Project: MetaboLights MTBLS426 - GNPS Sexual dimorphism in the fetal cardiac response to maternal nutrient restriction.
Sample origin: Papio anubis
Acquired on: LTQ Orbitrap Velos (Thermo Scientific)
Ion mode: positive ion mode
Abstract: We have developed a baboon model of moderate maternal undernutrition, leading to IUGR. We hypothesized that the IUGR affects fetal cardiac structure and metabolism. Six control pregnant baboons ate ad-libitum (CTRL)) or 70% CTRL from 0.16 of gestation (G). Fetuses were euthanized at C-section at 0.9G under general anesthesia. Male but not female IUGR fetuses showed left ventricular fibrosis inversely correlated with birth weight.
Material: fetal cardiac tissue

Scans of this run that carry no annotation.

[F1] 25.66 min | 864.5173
(95.0852; 3), (99.0437; 3), (109.1008; 3), (155.0104; 4), (159.0804; 3), (173.0806; 3), (177.0908; 4), (179.1430; 3), (184.0732; 100), (185.0768; 7), (201.0908; 4), (205.0861; 2), (205.1227; 3), (229.0857; 3), (267.2679; 3), (303.1231; 2), (310.3102; 5), (341.3047; 49), (395.3154; 6), (439.3416; 43), (563.3937; 21), (681.5079; 5)

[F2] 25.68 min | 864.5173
(341.3242; 34), (439.4084; 39), (485.4530; 5), (533.5707; 6), (562.4761; 8), (563.4862; 27), (569.5073; 19), (577.5464; 6), (580.4580; 8), (607.5052; 6), (674.5790; 6), (679.5466; 6), (686.5595; 13), (704.5486; 23), (705.6336; 7), (710.5748; 8), (723.6122; 37), (728.5229; 6), (805.5857; 8), (828.6157; 14), (845.7596; 8), (846.6426; 100)

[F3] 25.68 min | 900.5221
(120.9659; 5), (146.9816; 19), (184.0731; 100), (207.9976; 10), (229.0860; 3), (264.7616; 3), (341.3039; 29), (433.2913; 5), (485.3237; 35), (499.3386; 22), (541.2889; 4), (557.2871; 7), (609.3152; 20), (623.3431; 4), (629.4045; 7), (668.3867; 4), (697.4905; 4), (715.5108; 3), (717.4707; 12), (753.3962; 11), (812.4380; 9), (841.4654; 7)

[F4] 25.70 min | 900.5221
(341.3224; 30), (609.4598; 32), (623.4539; 14), (639.6942; 24), (640.6567; 29), (668.5037; 51), (679.5883; 24), (681.6034; 15), (682.4857; 58), (697.5865; 42), (711.5529; 14), (712.5804; 15), (715.6395; 54), (784.5980; 19), (812.6445; 17), (813.7100; 26), (841.6376; 74), (848.6837; 19), (864.7088; 24), (866.5901; 57), (868.6255; 21), (882.5910; 100)

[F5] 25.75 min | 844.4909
(159.0653; 2), (184.0732; 100), (341.3030; 3), (364.2608; 5), (641.3336; 2), (661.5010; 72), (785.4937; 36)

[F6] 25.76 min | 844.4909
(184.0911; 5), (363.2529; 4), (364.3138; 17), (388.3395; 3), (390.3459; 3), (463.3417; 3), (481.3081; 3), (604.4974; 3), (654.5488; 3), (659.7338; 9), (661.6109; 14), (672.6577; 3), (684.5527; 3), (703.6348; 9), (726.5782; 6), (785.6081; 100), (794.7916; 4), (801.6366; 3), (808.7012; 9), (810.5957; 4), (812.6710; 7), (826.6062; 55)

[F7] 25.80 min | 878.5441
(184.0862; 17), (341.4048; 11), (390.3990; 15), (575.5579; 10), (594.4874; 18), (634.5813; 11), (641.7333; 23), (646.5466; 78), (659.6597; 10), (660.5674; 59), (671.6401; 12), (688.5795; 16), (689.5770; 19), (718.5604; 33), (737.6223; 13), (757.6143; 10), (762.7221; 9), (819.7457; 25), (826.7261; 22), (842.7250; 13), (844.6400; 100), (860.7858; 45)

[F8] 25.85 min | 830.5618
(184.0208; 18), (341.3571; 3), (480.4959; 3), (520.2927; 4), (548.3444; 27), (571.5424; 6), (572.3940; 3), (589.5469; 6), (590.4691; 13), (653.6791; 3), (671.6165; 6), (689.7223; 13), (712.5121; 5), (732.7034; 3), (771.6212; 10), (776.7147; 3), (778.7784; 3), (794.6517; 25), (796.7162; 16), (798.7358; 4), (812.6599; 100), (813.5755; 3)

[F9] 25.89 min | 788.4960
(184.0015; 46), (307.1356; 15), (325.0683; 7), (364.3030; 5), (389.2757; 4), (407.2485; 10), (420.3524; 3), (425.3682; 4), (430.2314; 5), (448.2513; 6), (478.2177; 4), (530.3153; 13), (548.3286; 11), (603.6384; 10), (647.6060; 8), (670.4344; 3), (688.5068; 3), (729.5925; 10), (752.6085; 6), (754.6662; 3), (770.6358; 100), (771.7327; 4)

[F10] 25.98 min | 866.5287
(95.0855; 6), (149.0956; 5), (155.0103; 7), (177.0909; 7), (177.1278; 5), (179.1427; 5), (184.0731; 100), (185.0768; 10), (201.0916; 4), (205.1222; 4), (341.3046; 38), (342.3076; 29), (343.3105; 14), (439.3417; 16), (440.3457; 23), (441.3477; 19), (563.3900; 8), (564.3963; 21), (565.4003; 40), (607.3965; 5), (683.4257; 4), (683.5271; 4)

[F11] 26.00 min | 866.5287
(342.4119; 11), (439.4872; 15), (440.4133; 13), (441.4690; 13), (563.6477; 12), (564.6177; 11), (565.5399; 20), (571.6198; 6), (579.6023; 5), (609.6891; 7), (681.7430; 15), (688.5962; 13), (705.5660; 7), (706.5808; 20), (707.7244; 5), (724.7210; 7), (725.6402; 41), (748.6480; 6), (807.6304; 19), (830.6794; 11), (834.7357; 8), (848.7201; 100)

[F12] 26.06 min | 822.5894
(184.0149; 20), (364.4508; 7), (365.3079; 4), (366.3224; 2), (632.6357; 2), (637.5917; 2), (650.5628; 86), (662.6082; 3), (680.7322; 2), (681.7101; 7), (690.6518; 2), (704.6265; 100), (722.5911; 2), (724.6431; 5), (754.7656; 16), (763.6829; 6), (772.7011; 67), (786.6752; 23), (790.6867; 39), (804.6694; 90), (805.6887; 3)

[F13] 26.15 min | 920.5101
(341.3438; 65), (425.4608; 26), (465.4664; 11), (505.4835; 93), (517.6047; 20), (519.5217; 13), (531.6016; 16), (541.6213; 14), (559.5449; 19), (589.5677; 14), (603.6459; 12), (604.6257; 12), (628.5580; 39), (640.5881; 19), (672.6240; 23), (682.6376; 16), (735.7879; 13), (779.5934; 79), (802.6786; 11), (861.7200; 17), (884.6558; 10), (902.7106; 100)

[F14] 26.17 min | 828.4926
(183.9969; 10), (282.3538; 4), (313.3314; 7), (341.4217; 6), (439.4773; 6), (511.5631; 3), (626.7039; 2), (629.4313; 3), (635.7083; 3), (651.6888; 3), (656.6176; 10), (669.6240; 10), (687.6882; 16), (730.7299; 3), (756.7027; 6), (769.6014; 14), (776.6366; 7), (792.6628; 33), (793.9182; 3), (794.7394; 8), (810.6616; 100), (811.6257; 5)

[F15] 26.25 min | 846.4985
(184.0150; 18), (341.3578; 7), (390.3258; 16), (606.4622; 7), (656.4877; 4), (661.7881; 4), (674.6172; 7), (686.5415; 20), (687.6918; 5), (705.6222; 21), (728.5997; 5), (746.6665; 4), (748.6676; 7), (758.6114; 89), (786.7196; 8), (787.6223; 15), (794.7462; 4), (796.6652; 4), (810.6804; 17), (812.7271; 13), (814.7644; 6), (828.6460; 100)

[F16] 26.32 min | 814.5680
(184.0003; 23), (307.2237; 3), (390.3005; 2), (407.2880; 2), (548.3431; 2), (574.3777; 4), (629.6345; 9), (631.6273; 2), (655.6094; 3), (673.5726; 11), (674.5247; 3), (714.5892; 2), (754.6205; 4), (755.5465; 12), (778.5473; 12), (796.6193; 100), (797.6531; 4)

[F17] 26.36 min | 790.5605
(184.0301; 24), (390.3333; 2), (531.3786; 3), (532.5530; 5), (550.4367; 11), (605.7079; 55), (634.5634; 3), (649.6530; 7), (667.6824; 4), (672.7194; 2), (692.6805; 2), (730.5959; 3), (731.6469; 6), (732.9162; 3), (754.6837; 15), (756.7869; 4), (758.6495; 3), (772.6929; 100), (773.7488; 4)

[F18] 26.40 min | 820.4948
(95.0852; 2), (99.0439; 3), (107.0490; 3), (121.0647; 7), (125.0002; 3), (129.0545; 12), (149.0598; 5), (155.0104; 4), (157.0494; 2), (163.0753; 5), (173.0808; 17), (181.0856; 2), (184.0731; 100), (185.0768; 3), (266.2842; 24), (279.1216; 3), (279.2706; 2), (297.1330; 6), (364.2610; 27), (637.4894; 4)

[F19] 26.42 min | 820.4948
(184.1112; 7), (266.2717; 11), (267.1884; 5), (279.2307; 8), (297.1891; 7), (305.1225; 6), (364.2956; 84), (390.1685; 6), (419.2593; 6), (457.3062; 22), (588.5933; 7), (630.4567; 14), (642.4804; 8), (660.5743; 15), (679.5285; 19), (760.6112; 6), (761.6174; 12), (777.7383; 5), (784.6406; 8), (786.8024; 5), (788.7371; 6), (802.6244; 100)

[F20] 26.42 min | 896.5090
(95.0853; 4), (97.1010; 3), (99.0438; 6), (109.1010; 3), (123.1165; 2), (155.0100; 2), (173.0807; 7), (184.0732; 28), (219.0650; 2), (267.2684; 5), (310.3094; 6), (341.3047; 30), (395.3154; 15), (439.3416; 100), (451.3418; 8), (493.3531; 2), (559.3635; 3), (577.3730; 4), (595.3839; 3), (713.4921; 5), (837.4896; 2)

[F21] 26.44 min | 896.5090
(341.3636; 20), (439.4327; 100), (451.4987; 3), (493.4996; 8), (562.4860; 11), (580.5033; 12), (591.5815; 3), (595.4915; 12), (609.5159; 4), (634.4582; 3), (639.5795; 3), (718.4662; 8), (736.5898; 7), (755.6248; 29), (760.4720; 4), (778.6659; 4), (836.5720; 4), (837.6313; 14), (860.5883; 21), (862.6496; 3), (864.7455; 5), (878.6427; 46)

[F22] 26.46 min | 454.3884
(157.0882; 18), (177.1936; 13), (181.1550; 21), (213.1789; 12), (227.1385; 17), (241.1870; 34), (255.2237; 67), (269.2288; 61), (270.2014; 11), (283.3059; 72), (293.3255; 100), (294.3291; 14), (297.2882; 55), (311.3193; 86), (325.3360; 52), (339.3895; 58), (353.3177; 16), (368.1559; 12), (396.3991; 30), (412.3916; 12), (436.4781; 59), (437.4447; 57)

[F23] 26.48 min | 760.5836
(184.0115; 100), (184.9758; 5), (575.4756; 10), (619.7277; 5), (700.5086; 2), (701.5295; 3), (702.5529; 3), (742.5963; 22)

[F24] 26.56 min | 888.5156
(184.1241; 4), (341.3864; 24), (425.4234; 19), (479.3589; 4), (629.6844; 10), (643.6299; 6), (698.6690; 7), (703.7296; 21), (728.6169; 11), (729.6581; 5), (740.4913; 5), (742.7598; 6), (747.6740; 29), (752.5665; 8), (770.5889; 25), (820.7892; 5), (828.7373; 9), (829.7086; 12), (852.7288; 18), (854.6334; 7), (856.7390; 9), (870.6736; 100)

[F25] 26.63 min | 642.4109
(163.0966; 6), (187.1237; 4), (205.1380; 2), (279.1720; 100), (364.3090; 58), (501.4857; 20), (583.5089; 2), (624.5768; 27)

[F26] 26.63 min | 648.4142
(123.0804; 3), (165.0910; 14), (166.0943; 9), (183.1013; 7), (184.0731; 100), (184.1045; 5), (239.1276; 6), (240.1312; 5), (257.1377; 4), (341.3051; 11), (342.3077; 18), (343.3115; 14), (367.1685; 2), (395.3167; 6), (396.3177; 8), (397.3215; 13), (505.3892; 12), (506.3913; 11), (507.3949; 92), (648.4207; 3)

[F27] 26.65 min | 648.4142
(183.9785; 10), (392.3477; 4), (505.4424; 14), (506.5153; 14), (507.4718; 100), (630.4601; 9)

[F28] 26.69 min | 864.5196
(341.3547; 58), (439.4200; 37), (485.4648; 8), (533.5264; 14), (562.6368; 8), (563.5257; 100), (569.5101; 19), (577.5166; 41), (580.4832; 6), (587.6083; 7), (589.6364; 9), (607.5554; 16), (686.5693; 38), (704.5571; 47), (705.6313; 7), (718.6087; 10), (723.6212; 74), (730.6084; 8), (746.5469; 10), (805.7605; 8), (828.6276; 10), (846.6351; 73)

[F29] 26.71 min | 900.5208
(146.9819; 19), (167.0825; 4), (184.0732; 100), (207.9984; 5), (275.2603; 4), (299.2022; 4), (341.3050; 21), (411.3071; 4), (433.2920; 58), (441.2411; 4), (485.3223; 10), (491.4230; 3), (499.3376; 7), (557.2843; 58), (558.7739; 4), (609.3112; 9), (616.3574; 15), (629.3954; 6), (717.4587; 9), (753.3895; 13), (864.5596; 5), (874.5455; 4)

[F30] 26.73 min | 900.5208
(341.3674; 36), (557.4905; 22), (592.4309; 13), (609.6152; 17), (616.5149; 40), (639.6890; 19), (640.6812; 44), (662.5607; 14), (668.4975; 34), (679.6957; 22), (681.8486; 16), (682.5862; 35), (697.7533; 38), (715.8058; 37), (813.6967; 18), (840.9887; 13), (841.6528; 59), (848.7416; 18), (864.6986; 65), (866.7221; 40), (868.7062; 26), (882.7074; 100)

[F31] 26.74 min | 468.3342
(294.3153; 55), (295.3186; 48), (296.3220; 100), (312.3260; 14), (313.3289; 15), (314.3324; 36), (393.2965; 3), (394.2979; 13), (450.3246; 17), (468.3347; 14)

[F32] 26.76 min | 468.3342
(296.3548; 3), (312.3607; 7), (313.3463; 13), (314.3596; 18), (425.3583; 5), (448.4483; 4), (449.4453; 49), (450.3920; 100), (451.3564; 4)

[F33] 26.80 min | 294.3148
(84.1192; 58), (99.0720; 7), (137.0408; 57), (154.8468; 8), (163.0421; 11), (164.1140; 37), (194.1319; 7), (198.0311; 12), (206.2434; 29), (217.2594; 10), (218.0046; 18), (221.1260; 64), (223.2711; 7), (234.2624; 35), (235.1055; 14), (252.1811; 27), (262.2272; 33), (266.2324; 32), (275.2177; 25), (276.2403; 100), (277.2831; 45), (278.2550; 25)

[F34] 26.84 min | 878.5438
(184.0120; 17), (341.2726; 7), (390.3405; 13), (577.6635; 10), (593.7975; 6), (594.4945; 100), (634.5399; 7), (640.5099; 85), (646.5527; 33), (654.5103; 12), (660.5946; 28), (684.6152; 12), (688.5623; 8), (689.6484; 8), (718.6315; 9), (737.6732; 15), (819.6302; 42), (835.6470; 14), (842.7304; 6), (844.6007; 14), (860.0416; 7), (860.6864; 77)

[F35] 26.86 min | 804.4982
(95.0852; 5), (105.0697; 2), (125.0000; 2), (146.9816; 6), (155.0102; 3), (184.0732; 100), (189.1272; 3), (239.2376; 3), (257.1897; 2), (281.1907; 2), (282.2787; 4), (299.2002; 7), (313.2735; 28), (317.2121; 3), (367.2835; 4), (373.2392; 2), (489.3569; 4), (522.2440; 3), (599.5065; 3), (611.4666; 8), (621.4852; 11), (629.4767; 10)

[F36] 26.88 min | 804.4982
(183.9924; 15), (313.2873; 28), (364.3916; 9), (411.4407; 22), (489.5953; 11), (534.4518; 14), (545.4745; 24), (611.6111; 26), (621.6037; 10), (627.6426; 15), (629.6729; 16), (645.5829; 26), (654.5223; 13), (663.5437; 37), (709.5371; 18), (727.6161; 14), (745.5436; 59), (752.6348; 28), (768.6506; 20), (770.5957; 99), (772.5591; 8), (786.6053; 100)

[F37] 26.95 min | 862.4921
(184.0072; 30), (339.2846; 19), (436.3121; 13), (437.4828; 11), (477.4057; 32), (489.5386; 11), (561.5515; 10), (578.5701; 16), (580.3502; 16), (600.6055; 12), (624.6129; 14), (630.5413; 60), (644.5433; 54), (672.6157; 15), (673.6483; 19), (702.6355; 36), (721.6699; 33), (802.7466; 26), (803.6752; 33), (816.7177; 11), (826.6765; 17), (844.7145; 100)

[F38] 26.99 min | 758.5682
(183.9922; 100), (573.5343; 14), (617.5952; 3), (699.5828; 5), (708.5345; 8), (726.4929; 2), (740.4952; 14)

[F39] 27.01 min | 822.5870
(184.0157; 19), (364.3570; 5), (365.3364; 5), (366.4121; 3), (604.6081; 2), (637.7427; 7), (650.5714; 96), (681.6953; 7), (704.6561; 100), (724.7184; 4), (754.7690; 19), (763.6667; 7), (772.7161; 76), (786.7145; 18), (790.7103; 46), (804.7128; 79)

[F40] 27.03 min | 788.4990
(183.9806; 62), (307.1650; 8), (325.1248; 9), (364.2707; 15), (389.3218; 9), (407.2806; 18), (425.2496; 8), (430.2411; 6), (512.2537; 5), (530.2832; 15), (548.1982; 16), (603.5989; 17), (645.5945; 5), (647.5749; 25), (648.5020; 8), (688.6006; 7), (729.6353; 17), (734.6201; 5), (752.5895; 9), (754.6642; 13), (770.6891; 100), (771.7397; 4)

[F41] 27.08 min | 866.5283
(95.0853; 4), (155.0100; 4), (173.0809; 4), (177.0909; 3), (184.0731; 100), (185.0770; 7), (186.0775; 4), (201.0898; 3), (205.0853; 5), (341.3041; 29), (342.3085; 19), (343.3111; 11), (396.3172; 3), (439.3418; 8), (440.3445; 5), (535.3941; 4), (563.3953; 6), (564.3955; 18), (565.3998; 33), (578.4151; 3), (579.4146; 3), (683.4811; 6)

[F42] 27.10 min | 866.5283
(341.3622; 31), (342.3315; 24), (534.5519; 18), (535.5411; 33), (561.5684; 11), (563.5944; 20), (564.6064; 28), (565.6572; 57), (573.6204; 13), (578.6693; 13), (579.6573; 33), (658.6058; 16), (681.7538; 23), (687.6752; 12), (688.5613; 35), (690.6163; 12), (706.6448; 39), (724.6874; 18), (725.6824; 84), (807.7175; 24), (830.6877; 16), (848.6840; 100)

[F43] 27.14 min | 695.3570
(94.0876; 7), (143.8364; 6), (146.9809; 9), (147.9347; 5), (154.9290; 6), (184.0730; 100), (185.0762; 8), (435.0305; 7), (473.8216; 7), (503.1971; 7), (524.3189; 6), (572.2808; 6), (592.8222; 6), (622.8405; 6), (687.8168; 7)

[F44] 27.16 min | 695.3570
(183.9824; 23), (355.1978; 12), (391.4016; 16), (428.1876; 12), (430.3108; 12), (439.3541; 14), (451.4484; 12), (554.5858; 24), (569.5734; 23), (597.6694; 15), (598.6048; 40), (635.5679; 66), (636.5842; 58), (637.5626; 28), (651.6447; 38), (652.5786; 24), (653.1990; 18), (656.2935; 21), (673.2805; 14), (676.6776; 48), (677.6898; 100), (678.6215; 25)

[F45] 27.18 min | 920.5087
(341.3636; 94), (425.3534; 100), (467.5104; 15), (505.5609; 99), (517.5064; 39), (531.6067; 28), (541.4172; 15), (559.5846; 20), (589.5541; 13), (604.5670; 14), (628.5153; 55), (640.6459; 23), (658.6341; 14), (672.5622; 21), (735.7521; 15), (779.6652; 73), (796.7203; 17), (860.4769; 12), (861.6637; 23), (884.6996; 12), (888.7264; 13), (902.6782; 86)

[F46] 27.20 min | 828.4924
(184.0494; 15), (313.3918; 8), (341.3240; 5), (390.2924; 3), (439.4980; 7), (640.6242; 4), (651.7131; 4), (653.7007; 3), (655.5942; 3), (656.6583; 17), (669.7270; 11), (687.6689; 17), (710.6434; 3), (756.7161; 8), (769.6952; 19), (774.6630; 3), (776.7377; 13), (785.6503; 4), (792.6948; 24), (794.6757; 7), (810.6556; 100), (811.6443; 6)

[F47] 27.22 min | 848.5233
(183.9904; 20), (294.3320; 4), (297.1920; 4), (341.3115; 7), (364.4004; 5), (392.3682; 44), (457.2441; 7), (466.3156; 4), (577.5728; 6), (663.7421; 5), (676.5844; 89), (688.5382; 5), (707.5847; 21), (730.6102; 97), (750.7583; 5), (760.6063; 7), (780.6942; 21), (798.7046; 73), (812.6801; 23), (814.6765; 6), (816.6805; 47), (830.7024; 100)

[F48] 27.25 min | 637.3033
(184.0398; 3), (333.9172; 3), (337.0979; 10), (353.3467; 3), (355.7842; 6), (363.3197; 2), (385.4133; 3), (393.1381; 38), (413.0795; 5), (449.2098; 6), (469.2578; 11), (481.1725; 2), (496.5822; 10), (502.8548; 12), (525.2413; 14), (563.1105; 3), (581.3176; 91), (584.9264; 2), (605.5706; 2), (619.5231; 35), (620.4829; 5), (629.0787; 100)

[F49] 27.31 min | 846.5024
(184.0332; 15), (341.3217; 6), (364.4073; 6), (390.3079; 27), (439.4443; 5), (606.5509; 10), (656.4937; 5), (661.7177; 8), (674.6925; 6), (686.5726; 9), (687.6913; 5), (705.6890; 27), (728.6945; 7), (748.6746; 9), (756.7649; 5), (758.6213; 15), (786.5558; 8), (787.7013; 13), (810.6848; 17), (812.7079; 16), (814.7189; 9), (828.6729; 100)

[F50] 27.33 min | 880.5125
(124.9995; 3), (129.0546; 4), (173.0809; 15), (184.0731; 100), (185.0768; 6), (201.0748; 3), (310.3098; 3), (341.3045; 12), (392.2944; 3), (395.3144; 6), (439.3423; 6), (507.3669; 9), (695.4894; 2), (697.4973; 10), (739.5111; 3), (821.4884; 3)

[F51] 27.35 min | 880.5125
(341.4040; 24), (392.3406; 33), (439.3820; 21), (507.4177; 18), (521.5096; 8), (579.4530; 9), (594.5569; 7), (595.5156; 7), (596.3828; 9), (630.4901; 9), (636.5882; 8), (648.5823; 8), (662.5125; 7), (695.6346; 8), (720.6354; 15), (739.6368; 43), (821.6263; 34), (837.6094; 9), (844.6183; 34), (846.6890; 11), (848.6699; 8), (862.6063; 100)

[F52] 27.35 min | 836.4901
(95.0853; 4), (99.0436; 2), (109.1007; 3), (124.9999; 6), (146.9822; 4), (151.1114; 3), (173.0804; 3), (184.0731; 100), (185.0778; 2), (282.2804; 3), (313.2743; 9), (367.2846; 3), (411.3098; 22), (607.3939; 2), (653.4743; 48), (695.4825; 4)

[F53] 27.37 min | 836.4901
(184.1125; 9), (313.2890; 29), (364.3547; 6), (411.3919; 50), (451.4258; 16), (457.4056; 24), (463.5110; 9), (501.5056; 6), (552.5095; 6), (586.4982; 7), (598.5172; 8), (651.7232; 68), (653.6159; 10), (677.7482; 6), (695.5651; 44), (713.6554; 8), (776.6854; 7), (777.6254; 100), (793.6635; 15), (800.6848; 12), (802.7430; 7), (818.6653; 83)

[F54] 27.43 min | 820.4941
(184.0999; 7), (266.2873; 12), (279.2603; 6), (297.1655; 5), (313.3595; 5), (364.3288; 100), (390.2321; 7), (431.4111; 7), (457.3440; 12), (536.3702; 5), (582.3154; 5), (588.5284; 24), (602.5417; 19), (635.6426; 8), (642.5786; 5), (660.5095; 8), (679.5635; 23), (716.5277; 7), (760.6352; 8), (761.6628; 8), (784.6614; 9), (802.6815; 70)

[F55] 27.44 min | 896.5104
(95.0853; 4), (97.1012; 2), (98.9838; 2), (99.0437; 7), (109.1010; 3), (123.1172; 3), (142.0862; 2), (155.0102; 5), (171.0659; 2), (173.0808; 7), (184.0731; 23), (267.2679; 5), (310.3100; 6), (341.3046; 28), (395.3156; 10), (439.3414; 100), (451.3414; 12), (595.3800; 4), (713.4928; 5), (837.4841; 3)

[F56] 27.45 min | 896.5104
(341.2857; 25), (395.4148; 3), (439.3860; 100), (451.4058; 8), (485.4473; 3), (562.4362; 13), (574.4083; 2), (580.4211; 15), (595.4622; 15), (609.5424; 7), (711.7096; 2), (718.4949; 8), (724.3723; 6), (736.4434; 10), (755.5748; 29), (796.5359; 3), (836.7802; 4), (837.6780; 12), (860.5861; 5), (862.6392; 4), (864.7416; 4), (878.5775; 19)

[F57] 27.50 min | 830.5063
(184.0305; 15), (339.2954; 8), (341.3622; 4), (392.3315; 6), (437.4627; 5), (553.5408; 4), (571.5264; 6), (637.6662; 7), (653.6827; 10), (671.6021; 18), (680.6144; 4), (689.6660; 30), (690.6442; 5), (735.6622; 4), (753.7533; 4), (771.6213; 12), (776.7138; 4), (778.7298; 9), (794.6420; 22), (796.6445; 32), (812.6525; 100), (813.6315; 4)

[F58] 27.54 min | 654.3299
(291.2672; 3), (364.3769; 12), (414.1270; 2), (469.5453; 3), (513.5856; 7), (520.2106; 3), (556.5244; 3), (595.4300; 3), (611.5347; 6), (619.6553; 2), (636.6718; 23), (637.4578; 100), (638.2302; 3)

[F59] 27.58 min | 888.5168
(341.3158; 25), (425.4272; 24), (465.5042; 7), (599.6193; 12), (629.5636; 12), (643.6697; 7), (656.5545; 9), (670.6296; 8), (698.5861; 8), (703.7755; 12), (712.6198; 7), (722.5869; 11), (728.6106; 10), (734.6840; 13), (747.6172; 41), (752.6000; 9), (770.6119; 10), (829.6448; 10), (852.6950; 23), (854.6620; 12), (856.6906; 8), (870.6368; 100)

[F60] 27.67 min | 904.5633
(341.2518; 14), (392.3248; 36), (601.6184; 18), (619.4905; 14), (620.5261; 78), (622.5854; 11), (666.5225; 67), (667.7148; 10), (672.5903; 20), (683.7198; 13), (685.6881; 17), (686.5879; 20), (701.6096; 17), (714.5994; 16), (719.6682; 21), (763.5654; 20), (786.6403; 10), (845.6083; 18), (852.7218; 24), (868.6740; 19), (870.8004; 42), (886.7157; 100)

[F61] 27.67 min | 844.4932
(184.0732; 100), (266.2832; 2), (332.1668; 2), (341.3033; 5), (364.2599; 4), (661.5007; 96), (703.4773; 3), (754.5063; 2), (785.4929; 73)

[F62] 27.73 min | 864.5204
(341.3476; 55), (439.5032; 28), (464.3769; 38), (477.3970; 12), (533.4869; 84), (545.4658; 18), (559.4991; 14), (563.5008; 50), (571.5072; 35), (577.4883; 35), (656.4740; 36), (668.5289; 16), (674.5245; 25), (682.5812; 13), (686.5110; 38), (704.5041; 61), (718.4941; 11), (723.5804; 84), (746.5085; 12), (828.5620; 15), (830.6252; 13), (846.6600; 100)

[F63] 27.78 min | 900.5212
(99.0921; 3), (122.1595; 4), (132.1369; 4), (134.0468; 3), (146.9813; 4), (184.0731; 100), (243.1715; 4), (341.3035; 18), (360.0581; 4), (433.2942; 4), (504.2027; 3), (536.1611; 3), (590.6345; 3), (831.1950; 4), (889.5456; 3)
